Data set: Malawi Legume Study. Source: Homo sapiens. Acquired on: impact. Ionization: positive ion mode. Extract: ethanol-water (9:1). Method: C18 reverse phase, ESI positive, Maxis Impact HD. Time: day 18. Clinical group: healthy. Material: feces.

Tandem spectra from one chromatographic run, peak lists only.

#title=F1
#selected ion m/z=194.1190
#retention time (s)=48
m/z (Th) | Relative
---: | ---:
194.1197 | 1.00
135.0435 | 0.17
149.0149 | 0.10
169.9289 | 0.10
152.9703 | 0.09
175.1208 | 0.09
188.9317 | 0.09
165.9823 | 0.08
145.0177 | 0.08
117.9910 | 0.07
164.0779 | 0.07
153.0494 | 0.06
189.0014 | 0.06
119.0502 | 0.06

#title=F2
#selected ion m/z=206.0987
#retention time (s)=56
m/z (Th) | Relative
---: | ---:
188.0710 | 1.00
146.0592 | 0.40
189.0708 | 0.17
118.0627 | 0.12
132.0806 | 0.09
110.9143 | 0.06
143.0730 | 0.06
159.0896 | 0.06
131.1142 | 0.05
173.0624 | 0.05
151.0709 | 0.04
131.0700 | 0.04
117.0523 | 0.04
147.0588 | 0.04

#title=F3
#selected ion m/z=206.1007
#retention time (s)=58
m/z (Th) | Relative
---: | ---:
188.0698 | 1.00
146.0594 | 0.51
159.0877 | 0.13
144.0778 | 0.11
132.0898 | 0.11
170.0595 | 0.10
189.0635 | 0.08
162.9980 | 0.07
118.0678 | 0.07
147.0603 | 0.06
188.0359 | 0.06
144.0578 | 0.06
171.1670 | 0.06
180.9664 | 0.06

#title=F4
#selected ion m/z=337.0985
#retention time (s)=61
m/z (Th) | Relative
---: | ---:
201.0002 | 1.00
316.0100 | 0.78
168.1456 | 0.55
256.0750 | 0.47
268.1075 | 0.45
222.9453 | 0.41
313.1983 | 0.41
182.9092 | 0.39
320.3074 | 0.39
145.0747 | 0.37
309.0725 | 0.33

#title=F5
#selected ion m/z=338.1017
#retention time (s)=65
m/z (Th) | Relative
---: | ---:
331.2080 | 1.00
215.9715 | 0.92
271.9742 | 0.88
269.9426 | 0.80
275.1400 | 0.75
297.1172 | 0.72
219.0885 | 0.68
241.1274 | 0.65
293.0443 | 0.65
209.9638 | 0.60
223.9475 | 0.55
314.3257 | 0.55
100.1128 | 0.52
139.0721 | 0.52

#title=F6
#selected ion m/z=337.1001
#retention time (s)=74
m/z (Th) | Relative
---: | ---:
337.1050 | 1.00
257.0634 | 0.08
184.8870 | 0.07
292.9013 | 0.07
292.0059 | 0.06
313.2053 | 0.06
143.0021 | 0.06
150.0533 | 0.05
207.0144 | 0.05
210.8754 | 0.05
201.0052 | 0.05
294.9161 | 0.05
295.0832 | 0.05
242.9402 | 0.05

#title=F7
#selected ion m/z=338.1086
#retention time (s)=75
m/z (Th) | Relative
---: | ---:
338.1053 | 1.00
331.2110 | 0.23
296.8980 | 0.19
141.0213 | 0.16
332.1985 | 0.15
138.9970 | 0.14
331.1670 | 0.13
86.0919 | 0.12
150.9375 | 0.12
192.0665 | 0.12
213.0019 | 0.12
140.9723 | 0.11
170.9955 | 0.11
149.0215 | 0.11

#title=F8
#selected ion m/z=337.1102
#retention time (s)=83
m/z (Th) | Relative
---: | ---:
300.9871 | 1.00
189.0447 | 0.61
229.0730 | 0.61
289.1826 | 0.57
151.0177 | 0.55
165.0170 | 0.55
316.8601 | 0.55
200.9883 | 0.49
224.9557 | 0.49
273.9256 | 0.49
302.8683 | 0.45
191.0031 | 0.43
309.0252 | 0.35
320.9785 | 0.35

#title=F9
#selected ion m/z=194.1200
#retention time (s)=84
m/z (Th) | Relative
---: | ---:
194.1177 | 1.00
135.0448 | 0.16
170.9639 | 0.10
155.0089 | 0.08
126.0217 | 0.07
176.9149 | 0.06
110.9785 | 0.05
152.9523 | 0.05
167.9848 | 0.05

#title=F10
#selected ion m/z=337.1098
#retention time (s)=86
m/z (Th) | Relative
---: | ---:
296.8627 | 1.00
322.8582 | 1.00
115.9969 | 0.94
288.0242 | 0.94
200.9983 | 0.91
204.0830 | 0.82
248.0079 | 0.82
207.9469 | 0.79
316.2055 | 0.79
335.2431 | 0.79
140.0647 | 0.76
219.0331 | 0.74
237.9865 | 0.74
224.9431 | 0.71

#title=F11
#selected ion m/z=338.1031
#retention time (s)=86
m/z (Th) | Relative
---: | ---:
338.1047 | 1.00
265.9449 | 0.25
167.0221 | 0.18
311.1945 | 0.17
294.1204 | 0.17
313.2224 | 0.17
136.9592 | 0.15
308.9870 | 0.15
319.0479 | 0.15
234.0424 | 0.15
239.1556 | 0.14
248.9571 | 0.14
262.8958 | 0.14
293.0427 | 0.14

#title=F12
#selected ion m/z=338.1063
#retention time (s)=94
m/z (Th) | Relative
---: | ---:
338.1068 | 1.00
281.9980 | 0.20
282.0291 | 0.20
156.0869 | 0.17
331.2114 | 0.16
229.0810 | 0.15
182.0828 | 0.14
301.0412 | 0.14
164.0687 | 0.13
323.3990 | 0.11
176.0213 | 0.11
238.0336 | 0.11
288.9683 | 0.11
304.0451 | 0.11

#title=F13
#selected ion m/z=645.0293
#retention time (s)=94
m/z (Th) | Relative
---: | ---:
444.7192 | 1.00
518.9089 | 0.98
496.5172 | 0.79
501.0283 | 0.79
460.1612 | 0.70
403.8397 | 0.65
557.0956 | 0.60
545.3754 | 0.58
288.0015 | 0.53
305.3692 | 0.51
571.8071 | 0.51
343.3171 | 0.49
401.9173 | 0.49
426.4287 | 0.49

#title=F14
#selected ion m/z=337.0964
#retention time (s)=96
m/z (Th) | Relative
---: | ---:
296.9814 | 1.00
218.0573 | 0.90
215.9410 | 0.81
209.0496 | 0.76
282.0258 | 0.76
218.0147 | 0.69
210.0419 | 0.67
219.9980 | 0.67
321.1964 | 0.67
190.9619 | 0.64
251.0073 | 0.62
262.9949 | 0.62
220.1765 | 0.59
126.0548 | 0.57

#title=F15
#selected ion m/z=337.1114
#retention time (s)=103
m/z (Th) | Relative
---: | ---:
263.0903 | 1.00
214.9286 | 0.87
184.0176 | 0.73
273.1727 | 0.73
219.0180 | 0.64
297.1785 | 0.64
232.1037 | 0.62
250.8836 | 0.60
306.9017 | 0.51
335.2342 | 0.49
208.8947 | 0.47
234.9495 | 0.44
253.1355 | 0.42
319.2050 | 0.42

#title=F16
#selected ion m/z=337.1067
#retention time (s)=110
m/z (Th) | Relative
---: | ---:
337.1058 | 1.00
247.1437 | 0.11
120.0799 | 0.08
203.0577 | 0.08
255.0273 | 0.08
175.0222 | 0.07
219.1459 | 0.07
234.1277 | 0.07
286.9709 | 0.07
163.0735 | 0.06
177.0074 | 0.06
175.9870 | 0.06
245.0731 | 0.06
258.9326 | 0.06

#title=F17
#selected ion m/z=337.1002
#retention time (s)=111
m/z (Th) | Relative
---: | ---:
135.0305 | 1.00
309.6941 | 0.90
331.2473 | 0.90
224.9415 | 0.82
176.9371 | 0.76
219.1463 | 0.71
327.9046 | 0.71
276.9836 | 0.68
275.1449 | 0.61
133.9864 | 0.58
195.0099 | 0.58
191.0982 | 0.55
332.2223 | 0.55
334.9354 | 0.55

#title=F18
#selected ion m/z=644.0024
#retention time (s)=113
m/z (Th) | Relative
---: | ---:
644.0120 | 1.00
235.0560 | 0.08
545.6744 | 0.07
454.4836 | 0.07
425.0056 | 0.07
331.0430 | 0.07
622.0212 | 0.07
487.9797 | 0.06
616.5341 | 0.06
569.9690 | 0.06
640.9750 | 0.06
380.3720 | 0.05
491.3460 | 0.05
566.7831 | 0.05

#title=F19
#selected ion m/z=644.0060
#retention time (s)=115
m/z (Th) | Relative
---: | ---:
644.0109 | 1.00
641.5099 | 0.10
640.9991 | 0.07
337.1993 | 0.07
540.5069 | 0.06
395.9578 | 0.05
421.9791 | 0.05
463.3750 | 0.05
472.9134 | 0.05
518.3859 | 0.05
399.3635 | 0.05
474.3349 | 0.05
326.3531 | 0.05
83.0231 | 0.04

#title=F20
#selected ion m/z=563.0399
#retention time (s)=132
m/z (Th) | Relative
---: | ---:
293.0147 | 1.00
271.0290 | 0.26
294.0141 | 0.19
344.9851 | 0.11
295.3133 | 0.11
311.0208 | 0.10
458.1077 | 0.09
295.0218 | 0.09
168.9900 | 0.08
547.0059 | 0.08
418.9449 | 0.08
480.7408 | 0.08
156.0104 | 0.07
494.8665 | 0.07

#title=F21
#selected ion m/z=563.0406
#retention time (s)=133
m/z (Th) | Relative
---: | ---:
293.0135 | 1.00
295.0056 | 0.13
294.0210 | 0.10
311.0228 | 0.07
363.0079 | 0.06
271.0270 | 0.05
156.0135 | 0.04
534.5098 | 0.04
492.8878 | 0.04
482.0091 | 0.04
480.3778 | 0.04
425.7466 | 0.03
131.9740 | 0.03
460.9556 | 0.03

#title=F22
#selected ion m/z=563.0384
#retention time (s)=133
m/z (Th) | Relative
---: | ---:
293.0134 | 1.00
294.0188 | 0.22
271.0357 | 0.17
295.0131 | 0.08
156.0112 | 0.07
311.0284 | 0.07
295.9994 | 0.05
561.3070 | 0.04
155.9938 | 0.04
379.9688 | 0.04
430.4899 | 0.04
116.0249 | 0.04
233.1163 | 0.04
443.0251 | 0.04

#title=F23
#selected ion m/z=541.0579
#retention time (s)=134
m/z (Th) | Relative
---: | ---:
271.0292 | 1.00
156.0107 | 0.58
272.0313 | 0.18
273.0305 | 0.14
344.9983 | 0.12
270.9958 | 0.11
363.0154 | 0.09
401.0289 | 0.08
244.9205 | 0.08
158.0079 | 0.07
331.2328 | 0.07
465.0803 | 0.07
442.3040 | 0.06
108.0457 | 0.06

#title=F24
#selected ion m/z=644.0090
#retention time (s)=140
m/z (Th) | Relative
---: | ---:
644.0074 | 1.00
397.1938 | 0.12
372.6573 | 0.11
577.7759 | 0.10
245.0177 | 0.10
420.1454 | 0.10
416.1862 | 0.09
447.1982 | 0.09
351.0183 | 0.09
446.0061 | 0.09
505.4043 | 0.08
548.5818 | 0.08
404.1674 | 0.08
398.8911 | 0.07

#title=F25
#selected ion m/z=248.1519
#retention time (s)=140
m/z (Th) | Relative
---: | ---:
225.0890 | 1.00
248.1524 | 0.82
229.1944 | 0.23
136.9956 | 0.14
84.0823 | 0.14
241.9585 | 0.12
230.2058 | 0.11
124.0858 | 0.10
110.0738 | 0.10
167.0861 | 0.10
202.9819 | 0.10
113.0580 | 0.09
211.1275 | 0.09
197.1254 | 0.09

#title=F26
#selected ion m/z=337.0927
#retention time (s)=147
m/z (Th) | Relative
---: | ---:
205.0965 | 1.00
265.0011 | 0.91
273.8961 | 0.91
294.9124 | 0.91
304.9646 | 0.91
250.8695 | 0.88
167.1178 | 0.85
205.0665 | 0.82
152.0997 | 0.76
223.0526 | 0.76
130.9765 | 0.73
286.9742 | 0.73
333.1458 | 0.73
158.9996 | 0.70

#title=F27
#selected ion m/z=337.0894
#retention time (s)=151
m/z (Th) | Relative
---: | ---:
184.9732 | 1.00
86.0987 | 0.89
112.9928 | 0.89
246.0864 | 0.86
246.9525 | 0.83
182.9944 | 0.81
248.0628 | 0.78
115.0071 | 0.72
249.0545 | 0.72
252.9490 | 0.72
287.1846 | 0.72
206.9012 | 0.61
257.0877 | 0.61
234.1146 | 0.58

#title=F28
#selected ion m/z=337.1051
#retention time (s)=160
m/z (Th) | Relative
---: | ---:
337.1045 | 1.00
105.0329 | 0.14
233.0371 | 0.11
256.1090 | 0.10
176.9439 | 0.08
124.9957 | 0.07
81.0544 | 0.07
199.9673 | 0.07
137.0559 | 0.06
232.9706 | 0.06
212.0041 | 0.05
313.9979 | 0.05
282.9370 | 0.05
84.0814 | 0.05

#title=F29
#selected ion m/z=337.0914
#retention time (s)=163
m/z (Th) | Relative
---: | ---:
128.0699 | 1.00
301.0403 | 0.80
305.9109 | 0.65
205.0952 | 0.62
164.9877 | 0.60
300.9209 | 0.58
111.0452 | 0.56
158.9301 | 0.53
247.0920 | 0.51
271.9850 | 0.51
281.1176 | 0.51
313.0926 | 0.51
334.9844 | 0.51
224.9356 | 0.49

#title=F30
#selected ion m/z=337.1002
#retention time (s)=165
m/z (Th) | Relative
---: | ---:
337.1052 | 1.00
168.9518 | 0.08
325.8745 | 0.07
302.1349 | 0.07
159.0641 | 0.06
286.9551 | 0.06
241.0597 | 0.06
297.1240 | 0.06
128.1070 | 0.05
283.1171 | 0.05
112.0876 | 0.05
202.9323 | 0.05
317.2005 | 0.05
330.9196 | 0.05

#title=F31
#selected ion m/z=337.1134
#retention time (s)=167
m/z (Th) | Relative
---: | ---:
313.1978 | 1.00
248.9509 | 0.71
263.0023 | 0.71
264.1114 | 0.68
273.0019 | 0.66
319.1922 | 0.66
335.1516 | 0.66
96.0804 | 0.63
169.0227 | 0.63
328.1552 | 0.63
220.9669 | 0.61
267.9178 | 0.61
285.9937 | 0.61
278.9042 | 0.59

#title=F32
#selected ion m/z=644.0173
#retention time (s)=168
m/z (Th) | Relative
---: | ---:
644.0085 | 1.00
599.4326 | 0.13
641.0109 | 0.10
449.9694 | 0.09
621.3705 | 0.09
625.2178 | 0.09
642.3936 | 0.09
319.9036 | 0.09
637.9194 | 0.09
493.0437 | 0.08
159.0203 | 0.08
338.2228 | 0.08
602.0245 | 0.08
308.0009 | 0.08

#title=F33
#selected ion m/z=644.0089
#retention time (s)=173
m/z (Th) | Relative
---: | ---:
644.0084 | 1.00
83.0212 | 0.13
441.8904 | 0.07
350.8745 | 0.06
250.9876 | 0.06
265.9232 | 0.06
480.1711 | 0.06
525.0315 | 0.06
532.9587 | 0.06
558.4288 | 0.06
314.0043 | 0.05
550.3391 | 0.05
563.4407 | 0.05
485.0033 | 0.05

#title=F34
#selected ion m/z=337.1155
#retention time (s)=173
m/z (Th) | Relative
---: | ---:
176.0947 | 1.00
212.9507 | 0.97
188.0664 | 0.94
330.0169 | 0.94
187.1193 | 0.89
307.6689 | 0.89
87.0501 | 0.86
264.0730 | 0.86
289.0834 | 0.86
187.9518 | 0.83
272.9347 | 0.81
114.0601 | 0.78
162.0515 | 0.75
144.9977 | 0.72

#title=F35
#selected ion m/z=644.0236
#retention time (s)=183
m/z (Th) | Relative
---: | ---:
601.5143 | 1.00
607.9340 | 1.00
641.0093 | 0.97
136.0728 | 0.94
376.1355 | 0.94
451.0499 | 0.94
364.2746 | 0.92
439.2701 | 0.92
533.6145 | 0.92
286.1745 | 0.89
446.9189 | 0.89
204.0922 | 0.83
337.2021 | 0.83
434.0858 | 0.83

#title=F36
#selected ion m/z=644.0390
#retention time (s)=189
m/z (Th) | Relative
---: | ---:
512.7437 | 1.00
143.0553 | 0.89
570.7401 | 0.89
624.1530 | 0.86
118.9290 | 0.81
303.1862 | 0.81
612.7823 | 0.81
460.4541 | 0.78
468.7743 | 0.78
470.0312 | 0.78
519.6209 | 0.75
521.6151 | 0.72
558.0949 | 0.72
426.8363 | 0.69

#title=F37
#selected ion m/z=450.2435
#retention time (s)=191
m/z (Th) | Relative
---: | ---:
450.2430 | 1.00
447.7424 | 0.30
89.0588 | 0.18
420.9797 | 0.15
342.8178 | 0.14
357.2309 | 0.14
144.0738 | 0.13
389.1216 | 0.12
166.0940 | 0.11
188.1094 | 0.11
146.9917 | 0.11
191.1038 | 0.11
448.1589 | 0.11
436.2059 | 0.11

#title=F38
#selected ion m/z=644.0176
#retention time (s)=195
m/z (Th) | Relative
---: | ---:
644.0099 | 1.00
399.8861 | 0.11
370.0701 | 0.10
216.9611 | 0.09
280.2354 | 0.09
517.9993 | 0.09
583.9492 | 0.08
200.9819 | 0.08
347.9116 | 0.08
503.9638 | 0.08
297.1604 | 0.08
444.8015 | 0.07
485.7742 | 0.07
506.1864 | 0.07

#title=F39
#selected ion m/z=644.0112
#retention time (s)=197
m/z (Th) | Relative
---: | ---:
644.0081 | 1.00
460.3667 | 0.13
369.0678 | 0.11
406.8485 | 0.11
521.0135 | 0.11
500.9825 | 0.11
231.9795 | 0.10
245.1178 | 0.10
252.0678 | 0.10
377.9873 | 0.10
481.8231 | 0.10
435.8908 | 0.09
340.1864 | 0.09
491.9220 | 0.09

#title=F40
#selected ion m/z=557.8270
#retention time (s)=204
m/z (Th) | Relative
---: | ---:
440.1435 | 1.00
101.0714 | 0.93
548.8297 | 0.88
413.4405 | 0.86
535.1434 | 0.86
188.1082 | 0.81
456.0741 | 0.81
254.1465 | 0.76
405.4712 | 0.76
282.0369 | 0.74
501.9787 | 0.71
337.0100 | 0.69
217.0806 | 0.64
446.2008 | 0.64

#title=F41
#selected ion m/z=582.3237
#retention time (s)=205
m/z (Th) | Relative
---: | ---:
582.3243 | 1.00
502.8530 | 0.16
532.0885 | 0.12
243.9935 | 0.11
353.0369 | 0.11
487.5272 | 0.11
540.0497 | 0.11
580.3126 | 0.11
224.0694 | 0.10
491.1962 | 0.10
450.8945 | 0.10
525.9644 | 0.09
579.2961 | 0.09
213.0551 | 0.09

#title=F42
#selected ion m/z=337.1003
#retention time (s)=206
m/z (Th) | Relative
---: | ---:
169.0312 | 1.00
317.1612 | 1.00
214.9787 | 0.98
311.1636 | 0.82
125.1356 | 0.70
309.0112 | 0.70
295.9628 | 0.67
281.9338 | 0.63
304.0292 | 0.63
255.1163 | 0.60
308.9863 | 0.60
313.3237 | 0.57
302.0114 | 0.55
248.0906 | 0.53

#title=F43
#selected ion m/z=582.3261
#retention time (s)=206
m/z (Th) | Relative
---: | ---:
582.3255 | 1.00
254.1443 | 0.15
533.0301 | 0.12
579.8188 | 0.11
481.4509 | 0.10
232.1279 | 0.09
455.8565 | 0.09
218.0069 | 0.09
397.6577 | 0.08
426.9185 | 0.08
205.0018 | 0.08
382.0629 | 0.08
306.1656 | 0.08
485.1334 | 0.08

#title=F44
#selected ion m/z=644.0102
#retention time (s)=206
m/z (Th) | Relative
---: | ---:
644.0083 | 1.00
602.0182 | 0.12
561.0787 | 0.10
481.3445 | 0.10
141.0895 | 0.10
540.2008 | 0.09
160.9971 | 0.09
289.9563 | 0.09
626.1552 | 0.09
508.7897 | 0.08
529.8810 | 0.08
280.8499 | 0.08
519.1762 | 0.08
90.9782 | 0.07

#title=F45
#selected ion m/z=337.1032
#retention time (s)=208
m/z (Th) | Relative
---: | ---:
337.1041 | 1.00
182.9794 | 0.08
259.1201 | 0.08
331.0995 | 0.08
210.0791 | 0.07
188.9594 | 0.07
261.8476 | 0.07
125.0613 | 0.07
144.9938 | 0.07
262.9106 | 0.07
196.9583 | 0.06
222.9433 | 0.06
267.1009 | 0.06
134.9106 | 0.06

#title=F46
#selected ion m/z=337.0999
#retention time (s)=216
m/z (Th) | Relative
---: | ---:
324.1461 | 1.00
294.8726 | 0.24
316.1443 | 0.23
260.1144 | 0.22
293.0795 | 0.22
254.0659 | 0.22
128.0626 | 0.18
275.0618 | 0.18
323.1310 | 0.18
280.9630 | 0.17
319.0757 | 0.16
267.0772 | 0.16
170.9856 | 0.15
231.0231 | 0.14

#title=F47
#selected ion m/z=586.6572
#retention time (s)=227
m/z (Th) | Relative
---: | ---:
343.1616 | 1.00
586.6584 | 0.95
344.1684 | 0.28
585.0123 | 0.19
133.0880 | 0.18
254.1473 | 0.15
486.3633 | 0.14
504.2589 | 0.14
505.0381 | 0.12
353.9849 | 0.12
436.2869 | 0.12
448.4933 | 0.12
301.0625 | 0.11
538.9211 | 0.11

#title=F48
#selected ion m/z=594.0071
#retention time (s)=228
m/z (Th) | Relative
---: | ---:
343.1653 | 1.00
591.3198 | 0.36
592.3184 | 0.26
344.1654 | 0.22
591.2731 | 0.11
265.1408 | 0.09
89.0630 | 0.09
466.2216 | 0.09
225.1335 | 0.07
221.1350 | 0.07
429.0268 | 0.07
133.0862 | 0.06
87.0441 | 0.06
422.7564 | 0.06

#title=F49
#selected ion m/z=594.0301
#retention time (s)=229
m/z (Th) | Relative
---: | ---:
343.1646 | 1.00
591.3189 | 0.57
592.3191 | 0.36
133.0850 | 0.26
166.0920 | 0.23
344.1742 | 0.23
89.0576 | 0.22
177.1108 | 0.20
221.1382 | 0.18
80.0557 | 0.15
102.0680 | 0.14
190.1244 | 0.12
155.0998 | 0.11
467.2424 | 0.11

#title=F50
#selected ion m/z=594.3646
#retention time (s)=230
m/z (Th) | Relative
---: | ---:
343.1644 | 1.00
591.3255 | 0.80
592.3222 | 0.79
133.0832 | 0.40
177.1128 | 0.38
344.1642 | 0.27
221.1420 | 0.21
89.0585 | 0.20
345.1670 | 0.17
467.2378 | 0.13
155.0987 | 0.13
592.2534 | 0.13
517.3533 | 0.12
299.1457 | 0.10

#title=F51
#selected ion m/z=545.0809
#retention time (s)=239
m/z (Th) | Relative
---: | ---:
89.0590 | 1.00
133.0855 | 0.96
177.1107 | 0.82
124.0810 | 0.59
146.0949 | 0.48
102.0676 | 0.36
155.0985 | 0.33
199.1246 | 0.26
221.1349 | 0.23
87.0455 | 0.22
168.1056 | 0.21
80.0537 | 0.20
236.1255 | 0.18
175.0916 | 0.14

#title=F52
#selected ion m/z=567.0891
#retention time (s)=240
m/z (Th) | Relative
---: | ---:
133.0863 | 1.00
177.1126 | 0.81
89.0598 | 0.77
124.0799 | 0.67
80.0558 | 0.39
168.1084 | 0.28
155.0988 | 0.28
221.1392 | 0.27
144.0781 | 0.26
232.1286 | 0.26
146.0944 | 0.22
87.0457 | 0.15
327.2013 | 0.15
90.0634 | 0.15

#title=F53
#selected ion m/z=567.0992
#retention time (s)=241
m/z (Th) | Relative
---: | ---:
177.1113 | 1.00
89.0593 | 0.81
133.0853 | 0.61
80.0545 | 0.49
102.0692 | 0.33
87.0462 | 0.28
199.1260 | 0.27
124.0790 | 0.27
221.1347 | 0.25
146.0939 | 0.22
164.1032 | 0.17
144.0749 | 0.14
206.7776 | 0.14
547.3430 | 0.13

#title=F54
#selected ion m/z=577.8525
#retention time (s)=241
m/z (Th) | Relative
---: | ---:
133.0865 | 1.00
89.0598 | 0.94
177.1124 | 0.68
155.0984 | 0.60
124.0807 | 0.40
199.1272 | 0.36
102.0684 | 0.35
168.1048 | 0.26
221.1372 | 0.25
80.0551 | 0.20
146.0928 | 0.18
178.1176 | 0.14
190.1184 | 0.12
575.3381 | 0.12

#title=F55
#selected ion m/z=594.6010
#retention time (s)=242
m/z (Th) | Relative
---: | ---:
133.0851 | 1.00
343.1682 | 0.81
221.1422 | 0.74
177.1154 | 0.64
89.0604 | 0.52
80.0541 | 0.38
210.1153 | 0.30
344.1641 | 0.26
155.1044 | 0.23
232.1256 | 0.21
146.0944 | 0.20
197.1030 | 0.20
144.0741 | 0.19
254.1388 | 0.19

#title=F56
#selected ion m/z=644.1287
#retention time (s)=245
m/z (Th) | Relative
---: | ---:
177.1125 | 1.00
89.0593 | 0.90
133.0874 | 0.85
102.0696 | 0.46
199.1275 | 0.44
144.0771 | 0.39
221.1384 | 0.37
642.6207 | 0.31
80.0556 | 0.28
166.0892 | 0.28
124.0810 | 0.27
87.0457 | 0.26
243.1455 | 0.25
146.0942 | 0.19

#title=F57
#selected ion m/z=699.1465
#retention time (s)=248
m/z (Th) | Relative
---: | ---:
133.0835 | 1.00
89.0561 | 0.84
699.1505 | 0.52
221.1366 | 0.49
177.1145 | 0.42
696.3928 | 0.34
644.0180 | 0.33
234.1208 | 0.32
696.1583 | 0.32
254.1420 | 0.31
212.1236 | 0.31
232.1274 | 0.29
144.0802 | 0.29
188.1043 | 0.27

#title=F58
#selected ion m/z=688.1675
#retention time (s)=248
m/z (Th) | Relative
---: | ---:
133.0855 | 1.00
89.0598 | 0.99
177.1134 | 0.64
221.1392 | 0.41
199.1256 | 0.35
155.1000 | 0.30
80.0551 | 0.28
87.0459 | 0.26
146.0919 | 0.23
243.1535 | 0.22
124.0827 | 0.18
190.1196 | 0.17
117.0910 | 0.16
168.1074 | 0.14

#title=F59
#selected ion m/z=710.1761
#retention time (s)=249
m/z (Th) | Relative
---: | ---:
133.0851 | 1.00
89.0610 | 0.84
177.1128 | 0.48
221.1409 | 0.35
124.0817 | 0.32
199.1240 | 0.30
254.1450 | 0.25
155.0988 | 0.22
102.0674 | 0.21
243.1508 | 0.20
80.0548 | 0.18
265.1656 | 0.18
87.0459 | 0.14
144.0787 | 0.14

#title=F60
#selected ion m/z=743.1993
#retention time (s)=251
m/z (Th) | Relative
---: | ---:
133.0864 | 1.00
177.1124 | 0.74
89.0612 | 0.55
102.0670 | 0.32
124.0809 | 0.29
221.1408 | 0.22
199.1263 | 0.21
243.1510 | 0.20
87.0444 | 0.19
265.1669 | 0.18
155.0978 | 0.15
146.0942 | 0.14
168.1069 | 0.14
80.0557 | 0.12

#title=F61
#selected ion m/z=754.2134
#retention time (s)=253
m/z (Th) | Relative
---: | ---:
89.0603 | 1.00
133.0868 | 0.90
177.1127 | 0.75
243.1538 | 0.31
221.1410 | 0.30
168.1090 | 0.26
199.1279 | 0.23
102.0695 | 0.21
279.8472 | 0.20
124.0814 | 0.19
113.0627 | 0.16
283.1728 | 0.16
752.6691 | 0.14
146.0978 | 0.13

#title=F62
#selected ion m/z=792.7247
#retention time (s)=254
m/z (Th) | Relative
---: | ---:
133.0850 | 1.00
89.0609 | 0.64
221.1366 | 0.50
146.0946 | 0.33
177.1104 | 0.29
124.0806 | 0.27
243.1481 | 0.26
102.0686 | 0.26
166.0941 | 0.16
199.1221 | 0.14
232.1307 | 0.14
131.0691 | 0.13
175.0934 | 0.12
168.1054 | 0.11

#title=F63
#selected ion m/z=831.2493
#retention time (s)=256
m/z (Th) | Relative
---: | ---:
133.0844 | 1.00
177.1109 | 0.99
89.0596 | 0.85
221.1385 | 0.55
199.1244 | 0.51
265.1620 | 0.36
243.1504 | 0.34
168.1061 | 0.22
124.0790 | 0.21
117.0908 | 0.21
102.0671 | 0.20
146.0924 | 0.17
155.0994 | 0.17
287.1735 | 0.14

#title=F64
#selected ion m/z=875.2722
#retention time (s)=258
m/z (Th) | Relative
---: | ---:
133.0839 | 1.00
89.0589 | 0.89
221.1333 | 0.49
177.1119 | 0.44
265.1645 | 0.34
155.0987 | 0.29
243.1506 | 0.28
87.0426 | 0.21
168.1060 | 0.18
212.1337 | 0.13
872.4893 | 0.12
134.0916 | 0.11
102.0675 | 0.10
124.0802 | 0.10

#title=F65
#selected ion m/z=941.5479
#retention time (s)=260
m/z (Th) | Relative
---: | ---:
133.0838 | 1.00
89.0579 | 0.77
177.1078 | 0.70
124.0782 | 0.53
221.1344 | 0.40
265.1617 | 0.35
117.0875 | 0.28
941.5455 | 0.25
102.0662 | 0.23
243.1479 | 0.22
113.0579 | 0.20
939.3021 | 0.18
178.1115 | 0.16
220.1280 | 0.16

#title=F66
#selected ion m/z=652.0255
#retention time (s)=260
m/z (Th) | Relative
---: | ---:
133.0834 | 1.00
89.0583 | 0.79
177.1100 | 0.62
650.0214 | 0.56
650.1915 | 0.52
649.8530 | 0.47
144.0738 | 0.35
166.0869 | 0.35
649.6891 | 0.31
188.0995 | 0.30
124.0784 | 0.29
221.1312 | 0.26
650.3601 | 0.25
254.1367 | 0.24

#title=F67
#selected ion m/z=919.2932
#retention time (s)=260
m/z (Th) | Relative
---: | ---:
177.1093 | 1.00
124.0786 | 0.68
133.0826 | 0.61
89.0577 | 0.51
221.1351 | 0.44
287.1735 | 0.31
232.1238 | 0.31
87.0435 | 0.30
199.1199 | 0.22
362.2312 | 0.18
102.0676 | 0.18
144.0739 | 0.17
146.0884 | 0.17
782.3794 | 0.16

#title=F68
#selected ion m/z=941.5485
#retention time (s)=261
m/z (Th) | Relative
---: | ---:
133.0836 | 1.00
89.0582 | 0.81
177.1083 | 0.62
87.0413 | 0.30
199.1235 | 0.25
221.1279 | 0.24
80.0537 | 0.21
144.0707 | 0.17
233.0638 | 0.16
287.1677 | 0.16
265.1308 | 0.15
372.2120 | 0.14
124.0758 | 0.14
146.0928 | 0.13

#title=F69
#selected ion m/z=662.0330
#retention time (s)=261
m/z (Th) | Relative
---: | ---:
133.0833 | 1.00
89.0579 | 0.87
177.1075 | 0.72
124.0780 | 0.34
221.1332 | 0.32
146.0916 | 0.28
188.0985 | 0.28
102.0649 | 0.24
166.0868 | 0.24
144.0733 | 0.23
199.1196 | 0.22
155.0939 | 0.18
80.0531 | 0.17
210.1111 | 0.16

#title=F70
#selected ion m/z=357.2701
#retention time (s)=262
m/z (Th) | Relative
---: | ---:
357.2699 | 1.00
135.1150 | 0.11
221.1493 | 0.08
229.1889 | 0.08
83.0829 | 0.07
215.1685 | 0.06
161.1322 | 0.06
198.1557 | 0.06
339.1623 | 0.06
339.9796 | 0.06
335.0742 | 0.06
340.8617 | 0.06
201.1554 | 0.05
150.1355 | 0.05

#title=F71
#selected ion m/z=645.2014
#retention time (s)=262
m/z (Th) | Relative
---: | ---:
133.0831 | 1.00
89.0578 | 0.92
177.1081 | 0.63
124.0782 | 0.41
146.0900 | 0.31
102.0658 | 0.29
80.0536 | 0.25
221.1335 | 0.23
155.0965 | 0.23
87.0421 | 0.18
199.1208 | 0.17
168.1035 | 0.17
117.0890 | 0.11
131.0688 | 0.10

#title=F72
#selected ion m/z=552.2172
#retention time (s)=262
m/z (Th) | Relative
---: | ---:
133.0833 | 1.00
89.0577 | 0.90
177.1087 | 0.61
102.0654 | 0.50
124.0775 | 0.40
146.0903 | 0.36
80.0528 | 0.26
155.0965 | 0.24
221.1307 | 0.21
199.1224 | 0.21
87.0415 | 0.18
529.1994 | 0.13
168.1014 | 0.12
166.0859 | 0.10

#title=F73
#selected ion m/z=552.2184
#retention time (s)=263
m/z (Th) | Relative
---: | ---:
133.0834 | 1.00
89.0580 | 0.81
102.0657 | 0.57
177.1074 | 0.49
124.0789 | 0.40
146.0906 | 0.38
80.0540 | 0.36
87.0433 | 0.22
529.2062 | 0.22
221.1339 | 0.20
155.0958 | 0.17
199.1214 | 0.13
134.0864 | 0.11
413.2252 | 0.11

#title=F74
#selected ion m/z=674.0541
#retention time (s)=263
m/z (Th) | Relative
---: | ---:
133.0831 | 1.00
89.0582 | 0.86
177.1085 | 0.58
124.0794 | 0.34
221.1334 | 0.26
199.1202 | 0.23
102.0667 | 0.21
146.0920 | 0.20
155.0970 | 0.17
80.0536 | 0.16
87.0424 | 0.16
190.1169 | 0.14
166.0861 | 0.13
265.1614 | 0.13

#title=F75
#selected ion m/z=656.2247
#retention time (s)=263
m/z (Th) | Relative
---: | ---:
133.0837 | 1.00
89.0584 | 0.96
177.1089 | 0.67
102.0662 | 0.45
124.0778 | 0.40
146.0906 | 0.38
221.1343 | 0.30
155.0963 | 0.29
199.1223 | 0.26
87.0424 | 0.25
80.0538 | 0.25
168.1043 | 0.22
188.1001 | 0.14
144.0751 | 0.14

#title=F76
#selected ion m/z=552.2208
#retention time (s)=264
m/z (Th) | Relative
---: | ---:
133.0854 | 1.00
177.1099 | 0.63
529.2084 | 0.62
124.0793 | 0.51
89.0577 | 0.47
413.2292 | 0.31
188.1025 | 0.28
102.0675 | 0.26
166.0878 | 0.24
80.0530 | 0.22
530.2079 | 0.19
214.1072 | 0.18
155.0967 | 0.18
207.0448 | 0.18

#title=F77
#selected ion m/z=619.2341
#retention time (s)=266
m/z (Th) | Relative
---: | ---:
133.0848 | 1.00
89.0590 | 0.95
177.1104 | 0.61
124.0798 | 0.52
102.0676 | 0.44
540.0037 | 0.41
146.0926 | 0.38
80.0551 | 0.29
221.1371 | 0.26
168.1062 | 0.26
558.0137 | 0.24
144.0778 | 0.24
245.9359 | 0.22
477.9865 | 0.20

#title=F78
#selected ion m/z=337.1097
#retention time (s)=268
m/z (Th) | Relative
---: | ---:
337.1072 | 1.00
213.9768 | 0.12
212.0234 | 0.09
331.2859 | 0.09
177.9932 | 0.08
273.9427 | 0.08
152.8903 | 0.07
203.1076 | 0.07
285.9679 | 0.07
303.9947 | 0.07
310.9329 | 0.07
303.1064 | 0.07
295.1623 | 0.06
309.1284 | 0.06

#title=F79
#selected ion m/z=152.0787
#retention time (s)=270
m/z (Th) | Relative
---: | ---:
120.0596 | 1.00
129.0625 | 0.95
138.0685 | 0.80
131.0027 | 0.48
105.0294 | 0.45
92.0267 | 0.44
141.0608 | 0.42
118.0548 | 0.40
141.0280 | 0.40
115.9943 | 0.35
124.0546 | 0.34
128.9950 | 0.34
109.0488 | 0.32
117.0454 | 0.31

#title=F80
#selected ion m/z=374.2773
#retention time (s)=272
m/z (Th) | Relative
---: | ---:
355.2631 | 1.00
356.2652 | 0.37
239.1786 | 0.13
374.2774 | 0.13
245.1535 | 0.09
145.1018 | 0.09
159.1156 | 0.07
254.2053 | 0.06
213.1640 | 0.05
227.1807 | 0.05
255.2084 | 0.05
185.1333 | 0.05
273.1835 | 0.05
247.1686 | 0.04

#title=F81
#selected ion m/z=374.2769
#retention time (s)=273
m/z (Th) | Relative
---: | ---:
355.2627 | 1.00
356.2653 | 0.36
239.1780 | 0.09
374.2777 | 0.08
245.1528 | 0.07
254.1988 | 0.06
273.1838 | 0.06
145.1017 | 0.06
337.2513 | 0.05
185.1352 | 0.05
199.1489 | 0.05
133.1009 | 0.04
159.1171 | 0.04
357.2663 | 0.04

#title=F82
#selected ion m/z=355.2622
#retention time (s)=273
m/z (Th) | Relative
---: | ---:
355.2613 | 1.00
147.1156 | 0.13
159.1208 | 0.08
95.0856 | 0.08
260.0543 | 0.07
319.2454 | 0.07
185.1361 | 0.06
145.1006 | 0.06
120.0822 | 0.05
337.2275 | 0.05
227.1427 | 0.05
105.0694 | 0.05
133.0957 | 0.05
193.1226 | 0.05

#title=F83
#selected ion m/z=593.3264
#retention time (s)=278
m/z (Th) | Relative
---: | ---:
180.1016 | 1.00
303.1688 | 0.96
343.1660 | 0.31
344.1721 | 0.26
591.3129 | 0.20
468.2520 | 0.20
469.2530 | 0.15
304.1759 | 0.11
181.1084 | 0.11
301.1640 | 0.11
593.3193 | 0.11
124.0722 | 0.11
133.0837 | 0.11
146.0888 | 0.10

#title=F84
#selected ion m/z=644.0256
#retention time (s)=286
m/z (Th) | Relative
---: | ---:
466.0417 | 1.00
581.0792 | 0.94
177.1053 | 0.86
605.9744 | 0.80
254.1341 | 0.78
529.6746 | 0.78
169.0237 | 0.76
539.0652 | 0.76
553.9276 | 0.71
330.1833 | 0.69
425.2527 | 0.69
347.9341 | 0.67
576.1952 | 0.67
102.0685 | 0.65

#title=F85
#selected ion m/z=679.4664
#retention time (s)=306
m/z (Th) | Relative
---: | ---:
679.4573 | 1.00
392.9449 | 0.12
498.7141 | 0.12
150.0644 | 0.11
225.1618 | 0.11
550.9816 | 0.11
516.8507 | 0.10
583.3077 | 0.10
312.9186 | 0.10
339.0716 | 0.10
572.1260 | 0.10
304.1061 | 0.09
490.2683 | 0.09
343.1641 | 0.09

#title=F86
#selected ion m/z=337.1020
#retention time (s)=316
m/z (Th) | Relative
---: | ---:
337.1008 | 1.00
209.1289 | 0.10
317.2236 | 0.10
137.0950 | 0.10
302.0255 | 0.10
307.6996 | 0.08
307.2060 | 0.07
316.1172 | 0.07
147.1136 | 0.07
325.1217 | 0.07
268.9169 | 0.06
335.2219 | 0.06
319.2560 | 0.06
81.0719 | 0.05

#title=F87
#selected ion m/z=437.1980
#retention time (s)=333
m/z (Th) | Relative
---: | ---:
299.2589 | 1.00
422.2646 | 0.14
367.1857 | 0.10
404.9629 | 0.10
81.0679 | 0.10
379.2371 | 0.10
413.0298 | 0.09
210.9665 | 0.09
286.1054 | 0.09
431.5012 | 0.09
142.0165 | 0.09
399.1508 | 0.09
399.2230 | 0.08
143.9927 | 0.08

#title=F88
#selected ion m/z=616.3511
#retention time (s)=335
m/z (Th) | Relative
---: | ---:
313.2752 | 1.00
393.9653 | 0.98
616.3558 | 0.76
289.9386 | 0.58
274.9320 | 0.54
331.9519 | 0.54
271.9364 | 0.53
413.9817 | 0.53
210.9209 | 0.52
254.9268 | 0.51
229.9215 | 0.47
329.9630 | 0.46
288.9511 | 0.46
598.3317 | 0.45

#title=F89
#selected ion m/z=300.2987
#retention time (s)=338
m/z (Th) | Relative
---: | ---:
282.2807 | 1.00
283.2807 | 0.11
284.2962 | 0.11
264.2660 | 0.10
93.0692 | 0.10
79.0526 | 0.08
268.8617 | 0.07
130.0490 | 0.07
253.2741 | 0.06
266.9967 | 0.06
252.2527 | 0.06
244.9578 | 0.06
95.0848 | 0.05
130.9989 | 0.05

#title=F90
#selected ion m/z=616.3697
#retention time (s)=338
m/z (Th) | Relative
---: | ---:
313.2726 | 1.00
245.9404 | 0.97
532.2959 | 0.85
188.0904 | 0.80
580.3352 | 0.49
598.3289 | 0.44
599.3297 | 0.44
533.2940 | 0.43
269.9382 | 0.42
122.0634 | 0.42
475.9989 | 0.37
393.9669 | 0.34
539.9969 | 0.34
534.3230 | 0.33

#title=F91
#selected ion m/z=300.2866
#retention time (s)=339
m/z (Th) | Relative
---: | ---:
282.2787 | 1.00
300.2902 | 0.46
284.2948 | 0.13
132.9408 | 0.09
107.0853 | 0.07
252.2660 | 0.07
253.2711 | 0.07
268.1992 | 0.07
283.2827 | 0.07
111.1196 | 0.06
254.9353 | 0.06
198.9653 | 0.06
270.2876 | 0.06
135.1220 | 0.06
